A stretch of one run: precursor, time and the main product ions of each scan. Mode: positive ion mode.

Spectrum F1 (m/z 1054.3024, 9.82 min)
INTENSE:
1054.2990
MODERATE:
355.0702, 429.0894, 503.1080
FAINT:
207.0313, 221.0837, 281.0507, 295.1023, 341.0166, 369.1219, 415.0357, 577.1248, 1037.2739, 1050.9283

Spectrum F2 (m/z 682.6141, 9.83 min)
INTENSE:
367.3356, 369.3524, 665.4661, 682.6157
MODERATE:
385.3514, 609.4023
FAINT:
233.2317, 297.2422, 496.2715, 497.2848, 552.3320, 553.3524, 647.5764, 665.6072

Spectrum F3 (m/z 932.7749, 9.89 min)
INTENSE:
850.6995, 932.7786
FAINT:
587.4982, 599.5012, 603.5270, 633.5503, 635.4998, 637.5325, 849.7143, 874.7003, 897.8382, 914.8354, 915.7524, 915.8879

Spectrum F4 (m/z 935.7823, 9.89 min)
INTENSE:
935.7836
MODERATE:
850.6938
FAINT:
59.0624, 875.6920

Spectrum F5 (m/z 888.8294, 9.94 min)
INTENSE:
577.5203
MODERATE:
871.7432
FAINT:
575.5000, 589.4847, 615.4988

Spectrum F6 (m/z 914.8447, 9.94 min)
INTENSE:
603.5372
MODERATE:
601.5209, 897.7594
FAINT:
88.1131, 615.5040

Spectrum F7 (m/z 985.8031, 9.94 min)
INTENSE:
985.8111
MODERATE:
900.7160, 925.7198
FAINT:
59.0613, 88.1119, 599.5126, 603.5354, 849.7270, 903.7408, 926.6721, 926.7009, 927.7344, 941.7081

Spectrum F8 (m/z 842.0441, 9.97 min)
INTENSE:
552.4991, 553.5098, 806.6986
MODERATE:
88.1101, 184.0713, 559.4802, 574.5043, 589.5014
FAINT:
147.1133

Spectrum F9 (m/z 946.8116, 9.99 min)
INTENSE:
599.5048, 625.5165, 649.5197, 651.5339, 929.7598
MODERATE:
597.4874, 601.5135, 623.5042, 647.5018
FAINT:
313.2550, 573.4911, 600.5048, 624.5068, 627.5346

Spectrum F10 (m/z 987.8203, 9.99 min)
INTENSE:
902.7312, 987.8126
FAINT:
927.7042

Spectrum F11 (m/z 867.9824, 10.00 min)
INTENSE:
578.5378, 580.5331, 611.8748
MODERATE:
88.1117, 523.4750, 535.4710, 549.4851, 563.7990, 564.7845, 564.8133, 579.5358, 611.8964, 799.6902, 850.7559

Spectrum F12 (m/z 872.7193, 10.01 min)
INTENSE:
574.4910, 575.4972, 576.5067, 577.5098, 598.4909, 599.4955, 855.7358
MODERATE:
572.4755, 573.4858, 597.4868, 600.5067, 601.5108, 837.7249
FAINT:
261.2215

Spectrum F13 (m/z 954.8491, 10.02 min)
INTENSE:
954.8452
MODERATE:
102.1287, 355.0720, 371.1031
FAINT:
281.0500, 356.0705, 357.0696, 372.1055, 373.1005, 374.1000, 429.0899, 431.0869, 445.1198, 446.1169

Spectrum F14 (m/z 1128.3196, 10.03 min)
INTENSE:
1128.3182
MODERATE:
355.0707, 429.0905
FAINT:
207.0322, 221.0842, 281.0516, 295.1039, 341.0182, 369.1225, 415.0363, 503.1086, 577.1278, 651.1450, 1111.2939

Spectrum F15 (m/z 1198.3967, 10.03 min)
INTENSE:
1198.3911
MODERATE:
88.1126
FAINT:
86.0716, 902.7352, 1138.6407

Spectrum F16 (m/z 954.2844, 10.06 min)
INTENSE:
954.2708
MODERATE:
355.0693, 371.1000, 446.1211
FAINT:
281.0488, 282.0533, 341.0233, 356.0722, 357.0660, 372.1079, 373.1156, 429.0948, 430.1020, 445.1255

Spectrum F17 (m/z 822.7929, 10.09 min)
INTENSE:
522.4618, 523.4673, 524.4763, 525.4795, 548.4767, 549.4810, 576.5082, 577.5111
MODERATE:
521.4563, 547.4734, 550.4922, 551.4959, 575.5043, 605.5418

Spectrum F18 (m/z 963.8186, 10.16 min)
INTENSE:
963.8124
MODERATE:
878.7339
FAINT:
59.0627, 685.4204, 881.7130, 903.7399, 905.7278, 946.9055, 960.6973

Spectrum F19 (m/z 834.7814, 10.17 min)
INTENSE:
535.4727, 537.4890, 549.4898, 561.4888, 563.5044, 575.5048
MODERATE:
547.4720, 589.5204
FAINT:
263.2372, 577.5206, 591.5357, 603.5333, 817.7264, 832.0943

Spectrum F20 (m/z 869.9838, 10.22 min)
INTENSE:
575.5021, 599.5237, 602.5063, 782.5727, 782.5882
MODERATE:
88.1127, 311.2308, 526.4794, 571.4613, 587.5986, 599.5009, 613.4846, 782.5392, 851.8539

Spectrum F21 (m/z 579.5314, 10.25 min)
INTENSE:
301.1404, 579.5335

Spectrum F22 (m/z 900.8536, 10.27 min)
INTENSE:
600.5067, 601.5148, 602.5227, 603.5286, 883.7678
MODERATE:
576.5075, 577.5136, 578.5229, 579.5255, 599.5005, 604.5381, 605.5408, 626.5233, 627.5280

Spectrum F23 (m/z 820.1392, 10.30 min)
INTENSE:
551.5190, 802.7690
MODERATE:
523.4651, 523.5115, 549.5015, 579.5087, 784.7894, 802.8190
FAINT:
88.1177, 495.4283, 523.4937

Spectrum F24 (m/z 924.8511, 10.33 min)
INTENSE:
577.5178, 603.5333, 625.5182, 651.5344, 907.7758
MODERATE:
287.2365, 313.2567, 339.2892, 575.5032, 601.5198, 627.5344
FAINT:
269.2258, 623.5038, 889.7659

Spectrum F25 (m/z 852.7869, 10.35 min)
INTENSE:
852.7871
MODERATE:
553.5084, 577.5056, 578.5125, 579.5187
FAINT:
550.4915, 551.4974, 552.5021, 554.5122, 555.5205, 576.5086, 580.5299, 581.5345, 606.5502

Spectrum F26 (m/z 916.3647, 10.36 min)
INTENSE:
611.8799, 612.8867, 613.8925
MODERATE:
610.8757
FAINT:
614.8969

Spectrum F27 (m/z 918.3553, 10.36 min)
INTENSE:
613.8934, 918.3550
MODERATE:
612.8882, 614.9011
FAINT:
615.9001, 915.4188

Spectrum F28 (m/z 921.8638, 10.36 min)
INTENSE:
614.8950, 615.9008, 616.9026, 921.8525
MODERATE:
612.8938, 613.8940
FAINT:
88.1128, 102.1277, 604.5491, 617.8981, 665.4247, 918.3660

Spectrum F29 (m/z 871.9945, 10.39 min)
INTENSE:
574.5016, 576.5068, 577.5309, 597.5112, 598.4832, 854.7435
MODERATE:
263.2461, 549.5155, 574.6024, 575.4899, 575.5178, 598.5087, 599.5006, 601.5240

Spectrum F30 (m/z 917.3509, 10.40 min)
INTENSE:
612.8855, 613.8923, 917.3471
MODERATE:
611.8806, 614.8970
FAINT:
610.9055, 914.4199

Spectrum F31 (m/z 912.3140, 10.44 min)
INTENSE:
912.3198
MODERATE:
591.5352, 607.8566, 608.8611, 609.8672, 610.8741
FAINT:
601.5212, 603.5328, 611.8807, 612.8881, 613.5181, 613.8885, 625.5273, 894.8784

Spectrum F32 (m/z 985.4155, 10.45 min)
INTENSE:
985.4186
FAINT:
88.1114, 88.1240, 89.1163, 102.0945, 102.1266, 103.0856, 103.1389, 283.0571, 358.0670, 432.0701, 603.5442, 604.5432, 955.7936

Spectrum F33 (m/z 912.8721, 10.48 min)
INTENSE:
591.5359, 894.8648
MODERATE:
264.2700, 565.5138, 613.5203, 614.6187, 625.5179, 630.6179, 632.6353, 895.7742
FAINT:
599.5076, 615.5322, 830.7290, 905.7606

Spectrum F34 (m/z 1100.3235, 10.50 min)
INTENSE:
355.0648, 371.1024, 1100.3385
MODERATE:
223.0659, 281.0531, 341.0096, 355.0782, 371.1230, 429.0711, 429.1033, 445.1107, 445.1386, 856.7519, 1056.6975

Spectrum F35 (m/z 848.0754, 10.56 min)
INTENSE:
547.4465, 548.4773, 549.4834, 550.4746, 550.4924, 551.4944, 574.4776, 574.5004, 575.4904, 576.5046, 602.5481
MODERATE:
575.5219, 576.4846, 602.5117

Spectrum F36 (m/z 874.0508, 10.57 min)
INTENSE:
575.5051, 576.5040, 599.5067, 600.5065
MODERATE:
573.4779, 574.4951, 577.5151, 578.5236, 602.5215, 603.5298, 758.5573, 856.7283, 856.7567, 856.8564

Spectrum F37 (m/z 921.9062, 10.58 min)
INTENSE:
88.1128
MODERATE:
89.1151, 643.5352, 881.7532
FAINT:
327.2339, 579.5245, 603.5400, 604.5538, 605.5596, 617.5110, 625.4843, 861.7877, 904.8966

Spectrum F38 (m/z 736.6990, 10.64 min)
INTENSE:
88.1134, 736.7055
MODERATE:
88.0765, 701.5952
FAINT:
116.1426, 179.0022, 431.2758, 671.5687, 701.5637, 719.7267, 719.7495

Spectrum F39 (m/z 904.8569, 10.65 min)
INTENSE:
602.5245, 603.5310, 604.5396, 605.5443, 607.5592
MODERATE:
601.5185, 606.5561, 631.5622, 887.8003
FAINT:
575.5062, 577.5173, 578.5267, 579.5274, 630.5533

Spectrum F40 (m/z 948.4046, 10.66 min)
INTENSE:
948.3931
MODERATE:
643.9346, 644.9445
FAINT:
88.1144, 603.5293, 611.8792, 612.8879, 613.8980, 642.9159, 642.9521, 643.9967, 645.9376, 645.9666, 907.7734

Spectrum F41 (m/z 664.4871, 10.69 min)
INTENSE:
369.3525, 552.3367, 608.3964
MODERATE:
440.2092, 495.2768, 496.2617, 496.2841, 608.3660
FAINT:
257.2151, 287.2829, 395.2824, 551.3227, 647.5571, 647.7079

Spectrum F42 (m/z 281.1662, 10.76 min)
INTENSE:
149.0226, 150.0263, 151.0279
MODERATE:
206.0894, 207.0910, 281.1666
FAINT:
121.0294, 122.0326, 123.0311, 205.0860

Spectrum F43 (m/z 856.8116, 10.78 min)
INTENSE:
856.8120
MODERATE:
553.5132, 581.5427, 582.5510, 583.5450
FAINT:
551.5186, 552.5039, 554.5067, 554.5289, 555.5000, 555.5267, 580.5369, 586.5493, 854.0447

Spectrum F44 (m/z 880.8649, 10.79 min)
INTENSE:
578.5244, 579.5300, 580.5394, 581.5425, 606.5563, 607.5604
MODERATE:
551.5052, 577.5214, 605.5544
FAINT:
863.7975, 878.0072

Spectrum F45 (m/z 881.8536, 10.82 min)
INTENSE:
579.5268, 580.5364, 581.5422, 582.5446, 607.5632, 608.5648
MODERATE:
551.5052, 552.5078, 578.5226, 606.5578
FAINT:
577.5208, 599.5114, 605.5558

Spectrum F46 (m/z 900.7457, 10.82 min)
INTENSE:
601.5191, 603.5339
MODERATE:
883.7794
FAINT:
339.3018, 577.5164, 579.5394, 599.5012, 600.4988, 604.5290, 605.5555, 627.5397, 865.8185

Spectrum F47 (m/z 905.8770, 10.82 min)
INTENSE:
603.5352, 604.5386, 605.5504, 606.5529
MODERATE:
607.5676, 608.5692, 632.5692
FAINT:
575.5017, 576.5076, 577.5209, 578.5233, 631.5664, 888.8125, 902.9469

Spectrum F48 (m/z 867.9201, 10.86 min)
INTENSE:
579.5349, 580.5387
FAINT:
253.2533, 578.6950, 582.1210, 865.0552

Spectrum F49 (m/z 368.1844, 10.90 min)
INTENSE:
88.1129, 89.1164
MODERATE:
90.1197, 323.3093
FAINT:
102.1308, 135.1154, 161.1295, 189.1680, 215.1761, 233.2268, 243.2101, 273.2581, 333.2517, 368.1812

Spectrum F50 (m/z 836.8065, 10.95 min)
INTENSE:
537.5255, 563.5400, 836.7997
MODERATE:
577.5198, 819.7814
FAINT:
184.0726, 535.5135, 549.4797, 551.4977, 551.5197, 565.5536, 579.5334, 591.5673, 777.5942

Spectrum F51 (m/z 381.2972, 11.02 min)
INTENSE:
102.1280, 103.1316
FAINT:
60.0826

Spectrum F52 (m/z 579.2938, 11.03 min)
INTENSE:
301.1414
MODERATE:
579.2932

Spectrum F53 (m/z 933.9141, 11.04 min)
INTENSE:
576.5074, 604.5392, 632.5695, 633.5826, 634.5868, 636.6013, 660.6019
MODERATE:
575.5046, 603.5344, 606.5529, 631.5648, 635.5982, 659.5978
FAINT:
916.8431

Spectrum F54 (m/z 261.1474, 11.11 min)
INTENSE:
88.1096, 98.9729, 98.9777, 99.9803, 140.0052, 141.0007, 142.0366, 201.0603, 242.9734
MODERATE:
226.1806

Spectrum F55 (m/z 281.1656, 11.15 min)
INTENSE:
149.0228, 150.0258, 151.0281
MODERATE:
207.0913, 281.1640
FAINT:
121.0284, 122.0292, 123.0359, 205.0864, 206.0894

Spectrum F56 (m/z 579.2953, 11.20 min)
INTENSE:
301.1411
MODERATE:
579.2942

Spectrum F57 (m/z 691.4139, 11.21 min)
INTENSE:
413.2652
MODERATE:
301.1406, 691.4198
FAINT:
369.3517, 370.3556

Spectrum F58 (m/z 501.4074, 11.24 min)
INTENSE:
501.4008
MODERATE:
88.1116, 102.1284
FAINT:
484.3457

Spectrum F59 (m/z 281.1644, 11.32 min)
INTENSE:
149.0229, 150.0262, 151.0279
MODERATE:
207.0919, 281.1647
FAINT:
121.0284, 122.0313, 123.0342, 205.0883, 206.0897

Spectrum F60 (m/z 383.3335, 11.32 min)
INTENSE:
301.1408, 383.3323
FAINT:
161.1268, 301.2910

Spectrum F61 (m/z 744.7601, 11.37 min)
INTENSE:
727.7330, 744.7615
MODERATE:
184.0731, 447.4925
FAINT:
97.1043, 279.2324, 298.2706, 419.3910, 464.5127, 517.4963, 603.5358, 615.5919, 727.5598, 727.7888

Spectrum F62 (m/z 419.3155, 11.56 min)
INTENSE:
149.0224, 419.3187
MODERATE:
71.0873, 275.1554
FAINT:
59.0635, 85.0991, 127.1455, 226.9945, 262.0409, 293.1617, 301.1433, 314.9603, 359.0635, 378.1392

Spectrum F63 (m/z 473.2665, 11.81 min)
INTENSE:
473.2660
MODERATE:
59.0635, 413.2664
FAINT:
88.1123, 226.9980, 301.1433, 354.9436, 357.1378, 357.1552, 378.9166, 412.9103, 414.2661, 415.2812, 438.9271

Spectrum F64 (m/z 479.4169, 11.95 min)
INTENSE:
88.1127
MODERATE:
89.1160

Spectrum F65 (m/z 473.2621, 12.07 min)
INTENSE:
473.2651
MODERATE:
59.0626, 413.2666
FAINT:
88.1127, 102.1271, 227.0113, 301.1425, 357.1462, 378.9140, 412.8772, 412.9339, 414.2724, 415.2690, 437.2689

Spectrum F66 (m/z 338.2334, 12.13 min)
INTENSE:
59.0623
MODERATE:
60.0649, 60.0827
FAINT:
88.1118, 149.0232, 205.0866, 256.2608, 279.1592, 321.2222, 321.3148

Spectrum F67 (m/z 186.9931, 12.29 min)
INTENSE:
104.9923, 127.9553, 169.9646, 186.9930
MODERATE:
145.9661
FAINT:
54.9377, 85.9449, 105.0685, 113.9530, 113.9724, 123.0786, 145.0998, 169.0800, 169.1130

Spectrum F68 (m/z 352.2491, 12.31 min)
INTENSE:
74.0975, 352.2504

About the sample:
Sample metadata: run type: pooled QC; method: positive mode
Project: Metabolomics Workbench ST000753 - GNPS - Comparison of the metabolome and lipidome of wild type and mdx/mTR mice
